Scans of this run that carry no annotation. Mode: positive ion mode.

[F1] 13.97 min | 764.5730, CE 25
Abundant [>30%]: 102.1280, 623.5030. Low abundance [<5%]: 81.0704, 85.1017, 91.0546, 93.0702, 95.0858, 109.1014, 184.0730, 239.2355, 313.2732, 354.2779, 491.3711, 575.4995.

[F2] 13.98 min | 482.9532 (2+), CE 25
Abundant [>30%]: 140.1431, 482.9530, 825.7626, 826.7653. Low abundance [<5%]: 84.0809, 91.7486, 91.8600, 141.1468, 206.4296, 413.3857, 413.8868, 426.3914, 426.8942, 783.7181.

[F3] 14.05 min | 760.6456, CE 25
Abundant [>30%]: 184.0730. Less abundant [5-30%]: 463.3771, 465.3929, 487.3779, 489.3936, 573.4866. Low abundance [<5%]: 81.0704, 86.0969, 95.0858, 135.1167, 185.0764, 461.3629, 575.5005, 601.5191.

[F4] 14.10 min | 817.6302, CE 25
Abundant [>30%]: 184.0730, 817.6281. Less abundant [5-30%]: 185.0765, 537.3924, 619.4700. Low abundance [<5%]: 81.0701, 95.0857, 109.1011, 186.0776, 301.2224, 515.4084, 517.4250, 539.4077, 597.4830.

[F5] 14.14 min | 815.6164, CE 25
Abundant [>30%]: 184.0730, 815.6141. Less abundant [5-30%]: 487.3750, 559.3743, 645.4849. Low abundance [<5%]: 81.0704, 86.0969, 95.0859, 124.9999, 135.1167, 351.2292, 465.3930, 537.3948, 623.5009.

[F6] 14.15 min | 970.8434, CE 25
Abundant [>30%]: 102.1280. Low abundance [<5%]: 81.0702, 88.1125, 95.0857, 97.1015, 109.1011, 173.1174, 301.2109, 301.2485, 313.2758, 383.2449, 467.3764, 577.5148, 688.5001.

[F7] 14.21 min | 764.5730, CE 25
Abundant [>30%]: 102.1280, 623.5025. Low abundance [<5%]: 81.0704, 85.1018, 88.1125, 91.0545, 93.0701, 95.0860, 109.1012, 131.0855, 282.2782, 313.2741, 385.2726, 575.5029.

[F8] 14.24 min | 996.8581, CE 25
Abundant [>30%]: 102.1280. Low abundance [<5%]: 88.1124.

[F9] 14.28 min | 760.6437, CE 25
Abundant [>30%]: 184.0730. Less abundant [5-30%]: 439.3777, 487.3779, 575.5025. Low abundance [<5%]: 81.0703, 86.0968, 95.0858, 109.1012, 185.0762, 463.3775, 465.3936, 547.4717, 573.4876, 603.5350.

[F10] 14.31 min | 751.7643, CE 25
Abundant [>30%]: 102.1279. Low abundance [<5%]: 88.1125, 264.2680, 632.6328.

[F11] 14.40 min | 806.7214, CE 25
Abundant [>30%]: 88.1124, 184.0730. Less abundant [5-30%]: 575.5023. Low abundance [<5%]: 81.0702, 86.0968, 124.9996, 547.4714.

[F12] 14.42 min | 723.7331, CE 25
Abundant [>30%]: 264.2679, 632.6333. Less abundant [5-30%]: 102.1277, 252.2672, 282.2782, 301.2329, 614.6206. Low abundance [<5%]: 88.1123, 95.0861, 184.0735, 264.2352, 264.3010, 283.2827, 562.1049.

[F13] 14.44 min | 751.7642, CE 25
Abundant [>30%]: 102.1280. Less abundant [5-30%]: 88.1124. Low abundance [<5%]: 264.2681, 632.6362.

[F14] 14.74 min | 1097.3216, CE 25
Abundant [>30%]: 80.9537, 102.1280, 116.0523, 117.8451, 290.2650, 301.2076, 301.2475, 402.9146, 403.8078, 498.3719.

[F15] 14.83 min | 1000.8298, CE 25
Abundant [>30%]: 102.1279. Low abundance [<5%]: 85.1017, 88.1122, 103.1314.

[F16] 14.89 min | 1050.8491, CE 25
Abundant [>30%]: 102.1279. Low abundance [<5%]: 85.1015.

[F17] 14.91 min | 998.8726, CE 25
Abundant [>30%]: 102.1279. Low abundance [<5%]: 88.1126.

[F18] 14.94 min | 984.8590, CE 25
Abundant [>30%]: 88.1124. Low abundance [<5%]: 81.0703, 91.0546, 93.0701, 95.0861, 102.1280, 117.0700, 119.0859, 603.5381, 623.5053.

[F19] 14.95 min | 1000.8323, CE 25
Abundant [>30%]: 102.1279. Low abundance [<5%]: 85.1015, 88.1125, 103.1314.

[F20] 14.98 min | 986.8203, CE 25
Abundant [>30%]: 88.1124. Low abundance [<5%]: 81.0703, 88.0761, 95.0860, 102.1280, 109.1013, 625.5178, 651.5322.

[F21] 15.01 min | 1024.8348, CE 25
Abundant [>30%]: 102.1279. Low abundance [<5%]: 85.1015, 88.1127, 184.0729.

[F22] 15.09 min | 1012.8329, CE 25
Abundant [>30%]: 88.1124. Low abundance [<5%]: 88.0762, 102.1278.

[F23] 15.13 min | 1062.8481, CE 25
Abundant [>30%]: 88.1124. Low abundance [<5%]: 88.0762.

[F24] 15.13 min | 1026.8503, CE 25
Abundant [>30%]: 102.1279. Low abundance [<5%]: 85.1017.

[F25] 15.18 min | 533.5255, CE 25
Abundant [>30%]: 533.5255. Low abundance [<5%]: 301.2110.

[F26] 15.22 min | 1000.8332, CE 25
Abundant [>30%]: 102.1279. Low abundance [<5%]: 85.1016, 88.1124.

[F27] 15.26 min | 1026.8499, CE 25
Abundant [>30%]: 102.1279. Less abundant [5-30%]: 103.1313. Low abundance [<5%]: 85.1015, 88.1124.

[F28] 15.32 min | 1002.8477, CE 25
Abundant [>30%]: 102.1279. Low abundance [<5%]: 85.1016.

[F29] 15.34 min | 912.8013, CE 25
Abundant [>30%]: 88.1124. Less abundant [5-30%]: 575.5020, 599.5030. Low abundance [<5%]: 81.0704, 89.1156, 95.0858, 102.1282, 109.1012, 313.2735, 551.5024, 577.5145, 601.5129, 625.5077, 639.4946.

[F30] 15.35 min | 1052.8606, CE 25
Abundant [>30%]: 102.1279. Low abundance [<5%]: 85.1016.

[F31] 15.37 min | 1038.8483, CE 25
Abundant [>30%]: 88.1124. Low abundance [<5%]: 88.0763, 102.1279.

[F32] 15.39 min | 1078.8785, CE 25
Abundant [>30%]: 102.1280. Low abundance [<5%]: 301.2195.

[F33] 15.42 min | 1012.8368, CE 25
Abundant [>30%]: 88.1124. Less abundant [5-30%]: 623.5024. Low abundance [<5%]: 79.0546, 81.0702, 88.0764, 91.0545, 93.0705, 95.0858, 105.0703, 109.1016, 119.0854, 121.1012, 131.0856, 313.2743.

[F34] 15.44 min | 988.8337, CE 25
Abundant [>30%]: 88.1124. Low abundance [<5%]: 88.0761, 599.5007.

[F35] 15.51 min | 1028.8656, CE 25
Abundant [>30%]: 102.1279.

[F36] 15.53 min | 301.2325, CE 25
Abundant [>30%]: 85.9101, 109.1009, 131.1095.

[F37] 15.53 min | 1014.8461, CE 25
Abundant [>30%]: 88.1124. Low abundance [<5%]: 88.0766.

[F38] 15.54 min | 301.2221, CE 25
Abundant [>30%]: 76.9705, 222.0460, 231.2631, 301.2182.

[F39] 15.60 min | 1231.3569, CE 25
Abundant [>30%]: 143.9921, 159.0891, 299.0596, 301.2358, 355.0702, 359.0270, 701.6053, 879.0133.

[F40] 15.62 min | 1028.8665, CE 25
Abundant [>30%]: 102.1280.

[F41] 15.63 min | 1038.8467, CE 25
Abundant [>30%]: 88.1125. Low abundance [<5%]: 88.0762.

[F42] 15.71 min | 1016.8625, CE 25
Abundant [>30%]: 88.1125. Less abundant [5-30%]: 102.1280. Low abundance [<5%]: 88.0763, 89.1158.

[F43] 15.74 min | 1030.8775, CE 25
Abundant [>30%]: 102.1280.

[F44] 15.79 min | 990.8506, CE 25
Abundant [>30%]: 88.1125, 601.5186. Low abundance [<5%]: 81.0704, 83.0860, 88.0763, 95.0859, 102.1281, 109.1013, 121.1013, 123.1169, 135.1169, 263.2365, 265.2525, 599.5019.

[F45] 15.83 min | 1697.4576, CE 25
Abundant [>30%]: 547.4713, 573.4864, 574.4898, 599.5025, 600.5060. Less abundant [5-30%]: 81.0703, 83.0860, 95.0858, 109.1013, 121.1013, 123.1168, 263.2363, 545.4553, 548.4744.

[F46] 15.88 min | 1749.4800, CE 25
Abundant [>30%]: 573.4865, 599.5021. Less abundant [5-30%]: 81.0703, 95.0858, 263.2364, 571.4708, 600.5060, 601.5172, 879.7429. Low abundance [<5%]: 109.1013, 121.1012, 123.1168, 337.2729, 575.5016.

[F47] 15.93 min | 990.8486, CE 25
Abundant [>30%]: 88.1124. Low abundance [<5%]: 88.0763.

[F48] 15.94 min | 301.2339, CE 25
Abundant [>30%]: 96.3334, 101.1665, 144.8964, 231.2642.

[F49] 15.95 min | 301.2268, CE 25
Abundant [>30%]: 301.2249. Less abundant [5-30%]: 151.8354, 179.0448.

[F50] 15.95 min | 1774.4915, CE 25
Abundant [>30%]: 575.5021, 576.5055. Less abundant [5-30%]: 81.0703, 95.0858, 109.1013, 313.2727, 573.4863, 574.4903, 597.4872, 598.4909, 623.5029, 624.5051, 647.5026, 648.5063.

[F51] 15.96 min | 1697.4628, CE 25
Abundant [>30%]: 571.4690, 573.4857, 575.5033, 597.4891, 599.5031, 601.5200. Less abundant [5-30%]: 81.0703, 95.0857, 243.2100, 261.2209, 545.4523, 547.4682, 549.4848, 577.5157.

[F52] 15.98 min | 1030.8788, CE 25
Abundant [>30%]: 102.1279.

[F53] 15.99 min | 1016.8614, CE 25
Abundant [>30%]: 88.1124. Low abundance [<5%]: 88.0761.

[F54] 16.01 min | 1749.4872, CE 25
Abundant [>30%]: 573.4868, 575.5023, 576.5054, 597.4871, 598.4907, 599.5024, 600.5065, 601.5182, 602.5216. Less abundant [5-30%]: 81.0703, 95.0858, 243.2101, 261.2206, 337.2729.

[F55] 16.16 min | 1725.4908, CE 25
Abundant [>30%]: 575.5021, 576.5052, 601.5181. Less abundant [5-30%]: 81.0703, 95.0858, 203.1790, 337.2726, 547.4711, 549.4861, 573.4864, 577.5171, 602.5216, 623.5027, 624.5068.

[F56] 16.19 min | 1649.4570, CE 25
Abundant [>30%]: 523.4712, 547.4711, 548.4748, 549.4865, 550.4899, 573.4861, 575.5021, 576.5054. Less abundant [5-30%]: 95.0858, 263.2362, 524.4747, 574.4896, 601.5184, 602.5212.

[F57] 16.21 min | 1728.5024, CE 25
Abundant [>30%]: 573.4863, 575.5016, 576.5049, 599.5021, 601.5175, 602.5209. Less abundant [5-30%]: 81.0703, 95.0858, 109.1012, 123.1167, 263.2362, 549.4863, 574.4896, 600.5057.

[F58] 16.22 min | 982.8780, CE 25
Abundant [>30%]: 102.1279.

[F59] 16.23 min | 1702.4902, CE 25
Abundant [>30%]: 573.4863, 575.5020, 576.5052, 599.5024. Less abundant [5-30%]: 81.0703, 95.0858, 263.2364, 547.4705, 549.4865, 550.4901, 574.4897, 600.5062, 601.5184, 602.5215.

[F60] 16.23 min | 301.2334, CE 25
Abundant [>30%]: 83.1725, 87.6479, 126.2118, 178.4056, 242.2425.

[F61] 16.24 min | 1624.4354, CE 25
Abundant [>30%]: 86.3465, 98.3301, 181.8190, 185.7314, 290.0463, 347.0392, 547.4695, 575.4976, 576.5016, 1031.0461.

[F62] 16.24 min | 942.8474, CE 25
Abundant [>30%]: 88.1124. Low abundance [<5%]: 88.0763.

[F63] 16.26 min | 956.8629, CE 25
Abundant [>30%]: 102.1279. Low abundance [<5%]: 301.2302.

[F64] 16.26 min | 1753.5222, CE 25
Abundant [>30%]: 575.5024, 576.5054, 599.5025, 600.5062, 601.5180, 602.5215. Less abundant [5-30%]: 81.0703, 95.0858, 109.1013, 121.1011, 123.1168, 245.2258, 263.2365, 337.2728.

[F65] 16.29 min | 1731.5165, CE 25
Abundant [>30%]: 575.5008, 576.5049, 577.5101, 578.5142, 599.5026, 600.5061, 601.5103, 602.5172. Less abundant [5-30%]: 81.0704, 95.0857, 263.2364, 574.4905, 579.5217, 603.5245.

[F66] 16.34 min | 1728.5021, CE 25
Abundant [>30%]: 573.4865, 575.5020, 576.5054, 577.5175, 599.5021, 600.5057. Less abundant [5-30%]: 81.0703, 95.0858, 261.2206, 313.2728, 574.4899, 578.5212, 601.5182, 602.5212.

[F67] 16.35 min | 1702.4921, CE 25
Abundant [>30%]: 551.5020, 573.4864, 574.4902, 575.5023, 576.5053, 577.5180, 599.5024, 600.5061. Less abundant [5-30%]: 81.0703, 95.0858, 243.2102, 261.2204, 313.2727, 578.5212.

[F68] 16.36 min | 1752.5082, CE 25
Abundant [>30%]: 551.5025, 552.5057, 575.5020, 577.5178, 578.5213, 599.5027, 623.5025. Less abundant [5-30%]: 81.0703, 95.0859, 313.2731, 573.4868, 576.5062, 600.5049, 624.5051.

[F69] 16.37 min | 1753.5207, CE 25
Abundant [>30%]: 575.5024, 576.5057, 599.5026, 600.5062, 601.5180, 602.5219. Less abundant [5-30%]: 81.0703, 95.0858, 109.1013, 339.2886, 573.4864, 577.5176, 578.5215, 603.5339.

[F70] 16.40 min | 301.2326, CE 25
Abundant [>30%]: 114.1537, 168.0524, 272.9392.

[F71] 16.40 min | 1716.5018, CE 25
Abundant [>30%]: 561.4866, 563.5022, 575.5023, 576.5054, 599.5026, 600.5060, 601.5185. Less abundant [5-30%]: 95.0858, 562.4899, 564.5056, 573.4868, 577.5176, 587.5027, 602.5214.

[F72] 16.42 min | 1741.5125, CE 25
Abundant [>30%]: 95.0858, 563.5021, 575.5024, 576.5058, 587.5024, 589.5187, 599.5028, 600.5064, 601.5184, 602.5215. Less abundant [5-30%]: 81.0704, 561.4866, 577.5175, 588.5063.

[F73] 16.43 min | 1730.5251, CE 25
Abundant [>30%]: 81.0704, 95.0858, 563.5023, 575.5015, 576.5046, 577.5138, 587.5021, 588.5054, 589.5186, 590.5214, 599.5024, 600.5066, 601.5167, 602.5228.

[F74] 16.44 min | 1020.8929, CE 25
Abundant [>30%]: 88.1124. Less abundant [5-30%]: 102.1280. Low abundance [<5%]: 88.0763.

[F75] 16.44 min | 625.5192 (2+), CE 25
Abundant [>30%]: 625.5172. Less abundant [5-30%]: 81.0702, 83.0858, 91.0545, 93.0701, 95.0857, 109.1012, 121.1011, 337.2725, 339.2882. Low abundance [<5%]: 105.0699, 119.0854, 131.0853, 135.1165.

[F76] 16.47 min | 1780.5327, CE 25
Abundant [>30%]: 577.5175, 578.5211, 625.5181. Less abundant [5-30%]: 81.0703, 95.0858, 203.1790, 269.2255, 287.2361, 313.2744, 339.2884, 599.5024, 600.5059, 603.5339, 626.5212.

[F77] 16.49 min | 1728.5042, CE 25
Abundant [>30%]: 203.1791, 313.2731, 551.5026, 552.5060, 575.5023, 576.5058, 577.5178, 578.5204, 599.5024, 600.5065. Less abundant [5-30%]: 95.0858, 269.2261, 287.2363, 573.4847.

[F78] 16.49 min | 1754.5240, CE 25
Abundant [>30%]: 575.5023, 577.5175, 603.5339, 625.5186. Less abundant [5-30%]: 81.0704, 95.0858, 203.1791, 269.2256, 287.2361, 339.2887, 549.4866, 578.5216, 599.5025, 601.5172.

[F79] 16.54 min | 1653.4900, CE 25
Abundant [>30%]: 549.4868, 550.4901, 551.5023, 575.5024, 576.5055, 577.5177. Less abundant [5-30%]: 81.0703, 95.0859, 239.2370, 523.4715, 524.4751, 552.5059, 578.5219, 601.5171.

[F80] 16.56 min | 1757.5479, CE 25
Abundant [>30%]: 575.5024, 601.5179, 602.5212, 603.5336. Less abundant [5-30%]: 81.0703, 95.0858, 109.1013, 263.2363, 265.2520, 576.5055, 577.5177, 578.5212, 604.5370. Low abundance [<5%]: 121.1012.

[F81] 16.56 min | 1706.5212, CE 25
Abundant [>30%]: 575.5022, 576.5055, 577.5176, 601.5183. Less abundant [5-30%]: 81.0703, 95.0858, 109.1013, 263.2363, 551.5024, 552.5060, 578.5215, 602.5215. Low abundance [<5%]: 239.2363, 549.4869.

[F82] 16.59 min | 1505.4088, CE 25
Abundant [>30%]: 91.0578, 167.0550, 225.0427, 239.0943, 240.0949, 241.0915, 299.0612, 300.0606, 301.0588, 355.0688, 356.0713, 357.0678, 358.0680, 361.0247.

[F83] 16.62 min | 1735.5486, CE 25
Abundant [>30%]: 575.5021, 576.5051, 577.5115, 578.5182, 579.5238, 601.5179, 602.5209, 603.5253, 604.5319. Less abundant [5-30%]: 81.0702, 95.0858, 109.1012, 580.5276, 605.5396.

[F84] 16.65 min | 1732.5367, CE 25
Abundant [>30%]: 575.5023, 576.5054, 577.5176, 578.5215, 601.5181, 602.5215. Less abundant [5-30%]: 81.0703, 95.0858, 109.1013, 263.2363, 551.5020, 599.5025, 603.5337, 604.5375.

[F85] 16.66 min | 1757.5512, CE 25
Abundant [>30%]: 575.5020, 577.5172, 601.5176, 603.5333. Less abundant [5-30%]: 81.0703, 95.0858, 109.1012, 263.2362, 265.2519, 599.5023, 627.5337. Low abundance [<5%]: 83.0859, 123.1167, 339.2879.

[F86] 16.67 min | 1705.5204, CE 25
Abundant [>30%]: 575.5018, 576.5051, 577.5173, 601.5179. Less abundant [5-30%]: 81.0703, 95.0858, 109.1012, 239.2363, 263.2362, 549.4868, 551.5021, 552.5054, 578.5211, 602.5213.

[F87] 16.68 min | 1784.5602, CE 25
Abundant [>30%]: 601.5180, 602.5215, 603.5333, 604.5370. Less abundant [5-30%]: 81.0703, 95.0858, 575.5021, 576.5053, 577.5172, 578.5210, 599.5026, 627.5338, 628.5376, 629.5502.

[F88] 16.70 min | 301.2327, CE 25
Abundant [>30%]: 81.0704, 109.1008.

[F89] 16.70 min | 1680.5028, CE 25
Abundant [>30%]: 551.5018, 575.5019, 576.5049. Less abundant [5-30%]: 81.0703, 95.0856, 239.2358, 263.2358, 549.4865, 550.4904, 552.5055, 577.5181, 578.5206, 601.5176, 602.5201.

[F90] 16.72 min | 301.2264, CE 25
Abundant [>30%]: 231.2700.

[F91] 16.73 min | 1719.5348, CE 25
Abundant [>30%]: 575.5017, 576.5051, 577.5172, 578.5206, 589.5178, 601.5176, 602.5210. Less abundant [5-30%]: 95.0857, 563.5019, 564.5057, 565.5175, 590.5211, 591.5331, 603.5333.

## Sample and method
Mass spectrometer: Thermo Q Exactive Plus Orbitrap
Run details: method: positive mode, reversed phase C18; run type: pooled QC; material: Liver; chromatography: Reversed phase; ACQUITY UPLC CSH C18 (100 x 2.1mm,1.7um)
Dataset: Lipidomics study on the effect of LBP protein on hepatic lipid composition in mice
